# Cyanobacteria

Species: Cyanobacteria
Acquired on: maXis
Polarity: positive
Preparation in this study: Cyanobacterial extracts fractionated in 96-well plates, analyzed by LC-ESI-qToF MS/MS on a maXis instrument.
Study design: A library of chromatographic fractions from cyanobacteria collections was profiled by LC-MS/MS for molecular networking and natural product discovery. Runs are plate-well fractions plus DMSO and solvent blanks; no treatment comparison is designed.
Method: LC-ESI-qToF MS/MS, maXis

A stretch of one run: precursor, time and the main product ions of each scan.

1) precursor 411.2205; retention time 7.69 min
110.048 (8), 203.099 (14), 207.094 (8), 213.159 (9), 232.115 (8), 248.151 (8), 295.167 (12), 307.195 (13), 310.120 (8), 313.185 (14), 324.202 (10), 339.192 (9), 341.209 (9), 344.216 (8), 347.256 (16), 354.216 (12), 365.210 (100), 366.209 (17), 391.215 (17), 392.203 (9), 393.237 (25), 409.233 (9)

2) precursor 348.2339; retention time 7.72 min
117.067 (31), 145.099 (54), 147.116 (42), 159.118 (39), 169.100 (48), 171.114 (58), 173.133 (48), 174.139 (35), 192.093 (30), 203.130 (33), 205.163 (32), 216.150 (31), 229.158 (42), 265.194 (52), 266.195 (37), 275.202 (44), 283.203 (63), 284.210 (31), 301.220 (100), 302.220 (63), 329.248 (32), 346.243 (30)

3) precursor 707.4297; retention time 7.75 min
172.118 (5), 173.056 (6), 179.107 (4), 217.125 (8), 218.129 (5), 261.139 (12), 270.977 (4), 341.206 (6), 343.224 (100), 344.228 (16), 345.231 (18), 347.258 (8), 359.195 (11), 367.224 (14), 368.228 (5), 371.255 (6), 385.265 (6), 387.250 (17), 388.257 (7), 389.304 (5), 391.293 (5), 574.000 (6)

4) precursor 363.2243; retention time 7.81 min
158.966 (4), 173.132 (3), 209.115 (3), 233.150 (3), 234.159 (30), 235.135 (3), 235.165 (5), 245.154 (5), 247.165 (10), 250.179 (3), 263.162 (6), 274.159 (4), 275.163 (100), 276.165 (13), 277.217 (5), 305.254 (4), 322.277 (3), 345.242 (14), 345.278 (4), 346.247 (10), 347.250 (3), 361.229 (4)

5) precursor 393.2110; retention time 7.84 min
129.104 (67), 150.024 (87), 153.146 (64), 155.143 (74), 168.953 (74), 193.090 (72), 217.163 (77), 235.125 (80), 259.138 (69), 266.989 (77), 267.161 (59), 278.223 (69), 283.176 (79), 297.131 (61), 327.233 (64), 349.269 (85), 351.186 (69), 367.214 (77), 384.274 (66), 387.217 (66), 390.265 (64), 391.247 (100)

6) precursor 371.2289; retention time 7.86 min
107.082 (6), 117.067 (5), 133.097 (7), 137.095 (6), 139.113 (6), 143.085 (9), 149.129 (7), 181.106 (5), 185.134 (5), 188.113 (6), 189.127 (9), 193.200 (5), 197.135 (6), 201.165 (5), 211.146 (7), 229.154 (6), 301.194 (7), 307.207 (14), 325.218 (11), 326.223 (6), 331.267 (5), 369.239 (100)

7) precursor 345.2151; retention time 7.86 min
105.074 (8), 107.090 (7), 131.085 (10), 133.088 (7), 135.116 (7), 148.081 (8), 149.053 (11), 149.097 (7), 155.104 (8), 157.112 (8), 167.086 (10), 180.104 (10), 185.134 (7), 188.984 (8), 190.113 (7), 191.035 (7), 193.120 (7), 233.150 (7), 240.235 (8), 273.053 (7), 314.197 (8), 343.224 (100)

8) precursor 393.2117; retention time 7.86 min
131.083 (73), 167.078 (96), 186.917 (91), 190.129 (89), 191.099 (82), 197.099 (89), 215.895 (82), 224.170 (73), 245.107 (71), 256.063 (71), 261.150 (69), 275.165 (93), 276.271 (85), 315.157 (69), 333.235 (80), 345.246 (84), 351.749 (100), 355.243 (87), 382.755 (95), 388.075 (91), 391.181 (71), 391.241 (71)

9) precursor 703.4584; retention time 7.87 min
110.036 (5), 175.112 (3), 210.157 (3), 223.130 (9), 224.139 (4), 226.949 (5), 231.140 (4), 234.159 (6), 235.128 (15), 247.164 (4), 258.105 (3), 275.161 (32), 276.164 (4), 292.158 (3), 345.240 (23), 346.245 (6), 346.289 (4), 361.243 (5), 363.250 (100), 364.255 (34), 365.256 (5), 369.236 (5)

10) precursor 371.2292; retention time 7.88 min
107.087 (2), 131.087 (3), 153.096 (2), 157.100 (3), 159.115 (3), 164.075 (4), 169.104 (3), 170.106 (4), 172.124 (2), 187.153 (3), 193.129 (2), 212.152 (3), 237.128 (2), 281.177 (2), 286.225 (3), 289.200 (3), 307.212 (4), 313.217 (2), 325.214 (3), 331.260 (3), 353.248 (4), 369.240 (100)

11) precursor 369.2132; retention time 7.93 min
101.058 (42), 117.069 (61), 141.070 (41), 143.088 (53), 159.112 (45), 161.064 (51), 167.037 (45), 185.128 (44), 189.127 (47), 192.112 (46), 203.108 (44), 211.064 (56), 247.127 (44), 263.129 (100), 281.139 (74), 299.150 (43), 304.216 (45), 307.238 (50), 325.210 (42), 351.164 (42), 354.344 (49), 367.224 (61)

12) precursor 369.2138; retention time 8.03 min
90.025 (25), 116.107 (39), 139.106 (26), 141.072 (35), 163.022 (27), 173.097 (28), 179.149 (26), 187.118 (30), 205.117 (28), 207.134 (25), 207.759 (25), 215.109 (25), 226.176 (34), 266.112 (33), 299.195 (40), 302.189 (26), 327.231 (26), 331.142 (37), 332.200 (30), 340.167 (30), 352.145 (29), 367.226 (100)

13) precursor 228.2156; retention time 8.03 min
105.956 (28), 118.943 (26), 128.952 (100), 129.097 (30), 143.932 (28), 147.953 (26), 154.052 (36), 177.096 (35), 181.964 (37), 182.090 (31), 185.101 (37), 186.963 (29)

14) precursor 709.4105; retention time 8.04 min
111.042 (6), 235.129 (5), 343.227 (12), 344.229 (7), 345.238 (100), 345.309 (4), 346.245 (30), 347.248 (6), 363.248 (5), 367.229 (5), 369.242 (12), 371.165 (5), 372.264 (5), 385.238 (7), 387.211 (34), 387.243 (11), 388.216 (10), 562.215 (5), 583.389 (4), 663.264 (5), 707.451 (7), 707.499 (6)

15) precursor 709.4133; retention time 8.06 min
154.116 (2), 255.177 (3), 263.128 (2), 303.141 (2), 325.211 (3), 334.238 (2), 343.221 (10), 344.278 (2), 345.240 (100), 346.244 (26), 347.249 (5), 348.250 (3), 361.219 (4), 370.259 (3), 371.171 (2), 385.234 (4), 387.212 (15), 388.219 (3), 481.320 (2), 483.164 (2), 539.245 (2), 573.337 (2)

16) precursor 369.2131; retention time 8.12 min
105.071 (51), 120.092 (46), 129.069 (50), 131.084 (90), 132.097 (37), 135.079 (42), 143.093 (46), 145.099 (46), 146.982 (36), 157.100 (55), 161.095 (61), 175.149 (39), 195.136 (86), 199.113 (54), 199.149 (51), 213.166 (68), 223.147 (100), 241.192 (34), 287.200 (95), 330.202 (35), 367.129 (36), 367.235 (46)

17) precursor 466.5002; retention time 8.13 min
105.070 (74), 149.092 (43), 179.104 (48), 194.133 (51), 214.247 (44), 221.222 (53), 248.128 (48), 265.976 (54), 274.898 (65), 289.072 (43), 307.156 (84), 315.196 (47), 342.004 (56), 366.239 (64), 389.104 (100), 390.103 (46), 391.108 (53), 399.293 (44), 437.167 (77), 442.721 (51), 463.779 (60), 464.331 (41)

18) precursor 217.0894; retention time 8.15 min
149.046 (79), 151.079 (71), 157.060 (51), 163.007 (72), 172.097 (77), 174.149 (51), 180.077 (56), 187.164 (48), 193.004 (52), 199.116 (61), 215.126 (100)

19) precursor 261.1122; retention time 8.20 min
95.083 (63), 123.108 (68), 149.136 (75), 161.133 (76), 163.144 (63), 176.903 (88), 184.088 (59), 198.981 (63), 245.226 (95), 259.119 (44), 259.171 (69), 259.286 (100)

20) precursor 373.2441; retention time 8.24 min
57.956 (31), 95.089 (46), 157.097 (31), 159.116 (31), 185.137 (33), 197.131 (34), 211.148 (38), 213.127 (31), 255.230 (47), 255.904 (31), 271.186 (35), 304.272 (37), 321.111 (31), 327.230 (100), 328.233 (69), 337.205 (31), 339.181 (31), 340.380 (31), 355.260 (33), 370.241 (55), 371.162 (67), 371.251 (88)

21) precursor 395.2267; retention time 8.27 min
115.080 (22), 133.035 (21), 145.101 (44), 172.115 (23), 177.099 (23), 231.097 (26), 239.181 (28), 247.136 (25), 247.170 (26), 272.281 (27), 279.272 (22), 288.078 (20), 312.095 (22), 325.209 (21), 326.937 (24), 329.179 (24), 351.224 (48), 352.250 (29), 359.232 (26), 361.279 (22), 393.208 (100), 393.284 (37)

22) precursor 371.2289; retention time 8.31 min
117.076 (11), 119.085 (8), 141.091 (9), 145.099 (10), 148.088 (9), 151.111 (10), 209.129 (9), 211.156 (10), 216.144 (9), 249.148 (10), 253.222 (9), 267.929 (8), 287.174 (10), 293.206 (10), 304.904 (10), 327.228 (21), 334.314 (10), 346.189 (9), 359.259 (9), 369.199 (11), 369.242 (100), 369.291 (14)

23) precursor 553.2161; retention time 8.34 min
120.985 (31), 209.065 (32), 226.951 (39), 269.175 (39), 279.189 (30), 282.152 (32), 289.180 (31), 335.946 (38), 345.974 (28), 365.221 (32), 376.297 (30), 377.046 (29), 419.193 (40), 420.204 (32), 424.063 (30), 428.347 (30), 471.389 (30), 487.112 (31), 522.841 (29), 550.500 (30), 550.623 (32), 551.349 (100)

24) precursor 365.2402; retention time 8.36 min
110.034 (9), 138.094 (6), 149.091 (8), 151.069 (7), 180.109 (9), 193.114 (12), 194.139 (6), 203.145 (6), 222.159 (16), 223.161 (7), 226.954 (11), 235.128 (7), 251.155 (5), 261.224 (6), 262.156 (6), 263.162 (100), 264.166 (15), 324.220 (6), 347.259 (20), 348.272 (12), 363.154 (7), 363.223 (10)

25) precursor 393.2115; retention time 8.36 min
149.027 (68), 151.997 (68), 152.024 (100), 167.033 (74), 175.072 (93), 188.113 (81), 209.129 (72), 213.162 (94), 263.238 (81), 315.715 (68), 327.928 (74), 335.191 (76), 345.919 (89), 347.301 (89), 391.015 (68), 391.220 (78), 391.308 (57)

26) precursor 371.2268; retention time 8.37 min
117.072 (6), 125.056 (6), 129.054 (5), 131.084 (6), 137.065 (7), 159.073 (6), 162.096 (6), 171.119 (6), 175.074 (6), 193.098 (6), 199.107 (6), 227.125 (6), 240.192 (6), 265.194 (7), 271.183 (6), 283.966 (6), 308.744 (6), 309.220 (6), 324.321 (6), 327.225 (18), 353.273 (7), 369.240 (100)

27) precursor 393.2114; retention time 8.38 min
130.046 (83), 131.090 (85), 149.049 (77), 206.105 (76), 207.023 (73), 223.123 (67), 261.138 (67), 267.018 (67), 283.183 (85), 329.248 (71), 331.907 (67), 341.957 (80), 347.265 (67), 348.281 (64), 351.291 (68), 353.270 (82), 354.895 (76), 355.904 (83), 372.418 (85), 383.246 (100), 390.954 (65), 391.187 (70)

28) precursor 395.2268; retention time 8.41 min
158.975 (20), 185.090 (15), 191.115 (13), 199.149 (13), 251.174 (15), 262.921 (15), 271.176 (15), 273.043 (14), 291.186 (13), 306.866 (19), 327.236 (16), 328.237 (15), 346.274 (12), 347.927 (19), 351.954 (16), 357.293 (15), 358.290 (13), 371.143 (15), 392.243 (16), 393.210 (79), 393.237 (100), 393.321 (21)

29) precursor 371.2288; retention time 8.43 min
65.914 (17), 133.102 (17), 147.085 (15), 185.120 (15), 190.096 (16), 194.130 (14), 205.165 (15), 220.131 (21), 222.163 (14), 229.159 (16), 261.227 (16), 291.188 (14), 303.107 (18), 314.888 (14), 315.273 (15), 323.270 (15), 327.232 (15), 335.318 (14), 353.037 (15), 353.328 (17), 368.423 (15), 369.242 (100)

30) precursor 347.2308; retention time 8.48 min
117.067 (7), 121.098 (7), 129.084 (6), 133.102 (5), 149.056 (5), 151.108 (13), 160.129 (5), 160.171 (5), 179.066 (8), 187.110 (6), 217.154 (6), 237.183 (8), 239.234 (5), 245.060 (6), 247.210 (11), 303.250 (8), 305.234 (5), 331.262 (6), 333.202 (6), 333.968 (6), 345.148 (9), 345.240 (100)

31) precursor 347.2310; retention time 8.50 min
105.033 (19), 137.093 (17), 141.072 (18), 149.114 (17), 161.097 (16), 177.091 (21), 187.151 (21), 189.014 (17), 189.167 (17), 191.179 (17), 201.173 (21), 203.960 (20), 224.107 (20), 231.179 (18), 247.204 (33), 263.903 (20), 299.241 (20), 303.233 (27), 308.213 (18), 331.269 (17), 345.162 (31), 345.240 (100)

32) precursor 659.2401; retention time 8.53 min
165.096 (93), 203.011 (90), 211.096 (83), 226.951 (95), 235.018 (73), 265.963 (88), 289.170 (73), 290.942 (95), 296.866 (73), 307.218 (86), 313.023 (81), 321.867 (73), 325.023 (80), 360.270 (86), 371.163 (73), 371.255 (100), 381.207 (78), 471.221 (73), 489.367 (85), 529.427 (80), 611.288 (78), 638.325 (75)

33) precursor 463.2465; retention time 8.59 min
107.043 (76), 202.018 (71), 205.015 (64), 216.114 (65), 243.118 (78), 245.032 (67), 254.242 (65), 267.174 (76), 267.210 (82), 271.196 (78), 276.152 (91), 287.204 (100), 321.243 (64), 325.163 (75), 377.232 (65), 393.123 (82), 396.257 (65), 399.289 (71), 443.240 (65), 460.336 (75), 460.785 (69), 461.284 (75)

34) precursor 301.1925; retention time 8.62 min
107.084 (69), 171.132 (100), 201.131 (85), 207.177 (69), 213.147 (78), 216.181 (81), 221.082 (80), 229.187 (89), 234.910 (81), 253.212 (89), 257.182 (72), 257.242 (76), 258.220 (81), 258.280 (72), 270.158 (81), 281.945 (87), 283.173 (70), 289.328 (87), 299.140 (85), 299.177 (78)

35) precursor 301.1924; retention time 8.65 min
109.100 (100), 131.083 (100), 151.135 (77), 162.141 (90), 179.146 (83), 184.887 (70), 188.178 (98), 189.159 (70), 191.038 (83), 212.245 (70), 224.071 (78), 225.219 (82), 234.960 (63), 237.219 (83), 240.772 (82), 257.108 (95), 258.914 (77), 261.218 (68), 281.875 (70), 283.286 (70), 299.188 (95), 299.326 (95)

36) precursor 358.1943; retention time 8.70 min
53.034 (18), 124.030 (17), 125.038 (16), 152.052 (45), 153.071 (18), 164.052 (49), 166.069 (17), 177.062 (19), 178.070 (39), 228.173 (17), 231.113 (17), 234.129 (32), 258.129 (25), 269.227 (17), 277.172 (18), 288.937 (18), 311.238 (26), 314.275 (17), 326.191 (100), 327.197 (55), 341.288 (20), 346.223 (21)

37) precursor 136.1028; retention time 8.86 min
106.066 (19), 115.965 (8), 119.862 (10), 120.082 (30), 121.089 (100), 122.093 (17), 123.092 (9), 124.077 (10), 134.095 (10)

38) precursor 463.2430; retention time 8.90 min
135.007 (74), 136.107 (62), 180.082 (81), 191.187 (98), 209.023 (74), 212.228 (66), 213.944 (64), 240.115 (69), 242.281 (81), 242.932 (69), 259.206 (69), 266.129 (93), 299.158 (64), 327.932 (62), 355.874 (67), 373.129 (62), 393.222 (71), 400.674 (78), 402.448 (100), 431.293 (67), 443.333 (69), 461.304 (93)

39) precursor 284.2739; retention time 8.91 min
91.997 (61), 109.121 (62), 115.076 (64), 117.069 (50), 121.101 (53), 135.118 (65), 148.886 (64), 174.154 (58), 181.031 (50), 183.184 (68), 199.152 (100), 211.078 (50), 214.226 (68), 215.200 (73), 219.214 (70), 250.113 (53), 253.228 (57), 265.172 (61), 267.181 (55), 267.210 (76), 282.219 (59), 282.266 (76)

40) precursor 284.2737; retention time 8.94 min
88.078 (100), 95.083 (72), 135.118 (83), 137.091 (66), 147.121 (62), 181.170 (88), 189.162 (100), 199.068 (69), 207.171 (66), 217.861 (55), 240.176 (78), 248.137 (77), 267.210 (67)

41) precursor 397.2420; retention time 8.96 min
187.148 (24), 198.019 (30), 229.033 (24), 285.037 (25), 293.067 (23), 327.231 (60), 328.238 (27), 329.118 (29), 332.944 (21), 333.166 (23), 351.287 (22), 352.216 (23), 353.202 (22), 354.040 (26), 357.203 (24), 358.148 (27), 376.240 (29), 377.259 (23), 395.250 (100)

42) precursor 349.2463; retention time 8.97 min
64.020 (23), 124.123 (20), 125.094 (22), 141.089 (21), 141.141 (26), 152.157 (28), 172.089 (24), 207.172 (47), 207.231 (21), 208.178 (21), 247.136 (19), 285.181 (21), 305.250 (23), 346.271 (20), 347.257 (100), 347.312 (21)

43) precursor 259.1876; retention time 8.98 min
79.000 (26), 105.070 (72), 106.071 (20), 119.086 (43), 127.109 (21), 128.953 (31), 131.087 (40), 149.095 (21), 154.060 (20), 157.099 (25), 159.117 (36), 161.135 (22), 171.120 (58), 173.132 (44), 175.147 (88), 185.132 (37), 199.150 (47), 202.131 (22), 235.876 (22), 241.195 (100), 257.100 (71), 257.300 (34)

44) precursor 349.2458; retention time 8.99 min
120.087 (33), 121.099 (22), 122.103 (29), 135.079 (23), 135.116 (29), 165.147 (20), 177.123 (25), 207.173 (40), 218.170 (29), 226.221 (25), 235.122 (25), 236.197 (23), 251.200 (23), 305.248 (100), 306.249 (45), 338.877 (20), 346.267 (22), 347.172 (24), 347.262 (35)

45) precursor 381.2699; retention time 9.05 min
107.967 (17), 109.100 (28), 158.963 (16), 185.153 (18), 190.904 (17), 193.178 (22), 209.011 (18), 213.162 (17), 239.231 (19), 243.214 (18), 286.167 (17), 296.236 (17), 332.211 (18), 340.869 (20), 360.301 (18), 361.336 (22), 365.345 (17), 377.232 (19), 378.787 (19), 379.155 (17), 379.209 (18), 379.248 (100)

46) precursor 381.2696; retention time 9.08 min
109.102 (9), 127.134 (5), 134.975 (5), 145.104 (6), 156.138 (6), 158.963 (5), 172.138 (7), 226.952 (7), 233.150 (6), 264.207 (6), 292.706 (6), 301.130 (7), 305.182 (5), 313.218 (6), 315.977 (6), 320.085 (5), 324.228 (6), 360.244 (6), 378.282 (8), 379.193 (7), 379.246 (100), 379.748 (7)

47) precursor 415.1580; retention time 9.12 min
116.052 (92), 129.989 (58), 149.016 (55), 172.115 (100), 173.113 (73), 201.085 (69), 209.140 (51), 219.181 (56), 237.060 (52), 242.166 (52), 244.080 (56), 289.093 (65), 289.169 (51), 301.160 (54), 315.227 (58), 344.234 (51), 349.187 (55), 371.172 (64), 384.192 (65), 405.202 (51), 413.208 (55), 413.265 (93)

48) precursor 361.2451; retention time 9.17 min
114.134 (43), 158.967 (39), 159.103 (36), 169.984 (59), 210.129 (39), 226.948 (100), 232.076 (35), 248.198 (32), 251.090 (39), 267.266 (100), 268.272 (52), 291.153 (42), 303.312 (45), 305.102 (38), 314.670 (38), 320.282 (38), 339.218 (36), 341.311 (34), 344.031 (41), 359.147 (32), 359.230 (32)

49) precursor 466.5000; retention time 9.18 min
141.132 (62), 179.037 (63), 189.014 (58), 203.159 (42), 291.129 (39), 293.882 (49), 311.839 (46), 315.168 (56), 341.210 (64), 423.241 (46), 463.277 (47), 464.270 (100)

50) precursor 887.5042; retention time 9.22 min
158.975 (9), 226.953 (12), 288.913 (12), 475.207 (11), 531.238 (68), 532.232 (15), 536.245 (16), 541.225 (10), 548.241 (11), 549.247 (20), 550.247 (19), 559.225 (22), 576.221 (10), 590.249 (10), 591.257 (100), 592.256 (39), 593.259 (11), 608.251 (23), 609.266 (43), 610.275 (23), 869.562 (13), 883.581 (16)

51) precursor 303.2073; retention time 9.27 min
95.085 (28), 107.963 (25), 123.115 (27), 135.118 (22), 149.129 (26), 151.096 (28), 163.108 (21), 177.163 (33), 185.134 (21), 188.995 (30), 201.165 (23), 210.120 (22), 216.931 (25), 219.102 (31), 236.993 (21), 239.180 (42), 245.201 (35), 253.219 (22), 259.199 (32), 267.972 (22), 301.129 (100), 301.210 (36)

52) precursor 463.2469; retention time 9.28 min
158.965 (32), 177.157 (31), 181.104 (41), 192.112 (34), 232.146 (41), 233.113 (100), 242.287 (35), 288.129 (32), 315.189 (35), 316.200 (37), 327.006 (44), 329.031 (35), 369.199 (45), 378.203 (31), 378.671 (36), 379.132 (35), 393.289 (32), 402.316 (49), 406.320 (39), 435.251 (35), 461.315 (40), 461.349 (64)

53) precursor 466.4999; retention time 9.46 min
122.101 (27), 177.168 (28), 191.137 (29), 192.068 (27), 237.115 (28), 279.073 (25), 297.875 (30), 304.237 (25), 315.161 (28), 328.231 (26), 364.307 (29), 365.246 (27), 408.198 (40), 409.216 (100), 421.213 (25), 423.244 (30), 451.226 (39), 459.159 (27), 463.268 (54), 463.309 (36), 463.655 (33), 463.777 (58)

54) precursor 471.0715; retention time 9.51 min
116.054 (43), 163.068 (17), 172.116 (100), 173.105 (16), 175.137 (23), 187.058 (19), 206.196 (19), 246.127 (18), 265.971 (34), 270.983 (30), 286.032 (33), 288.051 (29), 296.024 (16), 309.990 (16), 321.232 (17), 403.182 (20), 429.348 (18), 467.526 (18), 468.366 (20), 468.542 (57), 469.230 (20), 469.292 (72)

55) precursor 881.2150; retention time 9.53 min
116.052 (2), 128.145 (3), 172.115 (16), 268.023 (2), 270.025 (3), 286.036 (3), 288.031 (3), 471.105 (100), 472.107 (31), 473.102 (59), 474.105 (20), 475.100 (10), 591.255 (2), 609.266 (2)

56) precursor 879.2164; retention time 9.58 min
116.051 (4), 128.145 (3), 172.115 (19), 173.116 (4), 226.951 (3), 268.028 (4), 270.019 (3), 288.033 (4), 294.940 (4), 318.014 (2), 404.030 (3), 447.915 (2), 470.866 (3), 471.104 (100), 471.274 (2), 472.107 (25), 473.103 (72), 474.106 (14), 475.099 (17), 540.808 (2), 860.109 (2), 877.516 (2)

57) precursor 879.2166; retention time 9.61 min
116.053 (9), 128.143 (4), 172.115 (19), 174.109 (4), 270.024 (5), 286.308 (4), 288.029 (4), 315.005 (4), 341.246 (4), 375.248 (4), 471.106 (100), 471.279 (4), 472.106 (13), 473.101 (66), 474.098 (16), 475.095 (9), 476.086 (5), 498.907 (5), 500.258 (4), 591.301 (4), 786.770 (4), 852.534 (4)

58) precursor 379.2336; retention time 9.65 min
105.067 (43), 133.102 (41), 155.108 (59), 158.959 (43), 174.935 (42), 217.104 (40), 226.950 (91), 232.970 (45), 242.926 (100), 243.935 (79), 281.240 (41), 293.210 (42), 339.166 (43), 347.237 (47), 363.297 (41), 363.347 (50), 377.027 (38), 377.146 (45), 377.234 (44), 377.269 (82)

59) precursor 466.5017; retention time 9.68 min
161.021 (40), 170.997 (37), 171.114 (36), 172.115 (41), 175.111 (40), 199.110 (34), 204.059 (36), 211.107 (38), 229.193 (34), 241.195 (34), 243.180 (39), 289.178 (42), 290.233 (37), 299.199 (100), 303.086 (40), 303.218 (42), 315.153 (38), 343.170 (43), 380.136 (37), 399.277 (40), 400.248 (35), 463.310 (40)

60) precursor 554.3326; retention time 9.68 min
158.970 (48), 169.108 (62), 188.091 (54), 226.952 (51), 232.130 (58), 238.954 (69), 377.769 (65), 396.345 (55), 417.236 (48), 430.293 (57), 516.497 (54), 518.348 (61), 534.562 (49), 537.298 (67), 543.879 (90), 544.378 (93), 550.923 (54), 551.353 (52), 551.622 (52), 551.874 (62), 551.906 (79), 552.355 (100)

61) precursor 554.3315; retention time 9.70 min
158.961 (31), 169.945 (32), 188.069 (28), 198.116 (38), 200.105 (33), 203.959 (28), 210.117 (29), 226.949 (28), 355.183 (30), 381.118 (28), 402.288 (29), 417.774 (42), 453.982 (33), 487.253 (33), 496.346 (29), 508.440 (35), 516.348 (37), 543.876 (34), 551.301 (34), 551.357 (100), 551.891 (39), 552.370 (64)

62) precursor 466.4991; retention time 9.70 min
156.037 (41), 187.107 (46), 191.140 (43), 209.115 (45), 222.125 (44), 228.958 (36), 229.190 (41), 233.116 (35), 234.162 (36), 235.134 (41), 236.130 (100), 238.158 (69), 242.288 (53), 264.932 (34), 265.976 (37), 275.160 (34), 397.231 (37), 400.992 (50), 463.163 (41), 463.193 (41), 463.283 (35), 463.348 (64)

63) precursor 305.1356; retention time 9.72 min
96.093 (55), 107.086 (49), 111.115 (52), 147.126 (59), 151.147 (51), 156.093 (48), 161.139 (52), 173.140 (67), 177.160 (100), 180.095 (74), 189.145 (58), 212.233 (50), 219.055 (55), 219.207 (94), 220.131 (51), 261.221 (99), 266.095 (59), 268.141 (64), 288.909 (48), 289.180 (50), 303.115 (67), 303.189 (56)
